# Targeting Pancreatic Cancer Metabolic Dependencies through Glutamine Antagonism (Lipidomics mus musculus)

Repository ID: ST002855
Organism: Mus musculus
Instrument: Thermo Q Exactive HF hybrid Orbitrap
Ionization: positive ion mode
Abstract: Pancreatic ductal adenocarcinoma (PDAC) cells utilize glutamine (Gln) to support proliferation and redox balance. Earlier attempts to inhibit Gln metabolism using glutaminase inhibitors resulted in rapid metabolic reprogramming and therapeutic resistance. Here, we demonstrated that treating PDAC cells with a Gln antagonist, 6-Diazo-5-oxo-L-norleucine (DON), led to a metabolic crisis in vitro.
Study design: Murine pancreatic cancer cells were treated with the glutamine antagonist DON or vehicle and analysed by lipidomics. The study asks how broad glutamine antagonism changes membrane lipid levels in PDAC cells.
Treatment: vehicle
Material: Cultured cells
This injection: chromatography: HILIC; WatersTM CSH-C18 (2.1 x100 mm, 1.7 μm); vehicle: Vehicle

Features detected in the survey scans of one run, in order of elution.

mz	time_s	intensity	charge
653.283	244	1.9e4	-
510.392	246	1.8e5	1
360.326	246	2.7e4	-
532.375	246	2.6e4	-
711.337	246	2.1e4	1
596.261	247	6.6e4	1
432.333	247	5.0e4	-
538.882	247	2.9e4	-
483.381	247	2.9e4	1
537.916	247	2.5e4	-
653.214	247	1.8e4	-
519.453	247	1.6e4	-
443.389	247	1.6e4	-
538.387	247	1.6e4	-
425.378	247	1.4e4	-
511.283	248	1.7e5	1
369.352	248	1.1e5	1
552.310	248	6.1e4	1
461.359	248	4.5e4	-
593.286	248	3.2e4	1
631.232	248	2.9e4	-
414.270	248	2.6e4	1
569.242	248	2.4e4	1
500.323	248	1.9e4	-
654.220	248	1.5e4	-
681.239	248	1.5e4	-
527.257	248	1.5e4	-
466.329	250	6.9e4	1
449.338	250	4.6e4	-
693.490	250	2.2e4	1
488.311	250	1.7e4	-
430.390	251	1.8e4	-
555.890	252	1.5e5	1
597.937	252	1.0e5	1
578.906	252	8.1e4	1
537.916	252	3.2e4	-
538.882	252	2.8e4	-
553.895	252	2.7e4	-
554.906	252	2.4e4	-
717.490	252	2.0e4	1
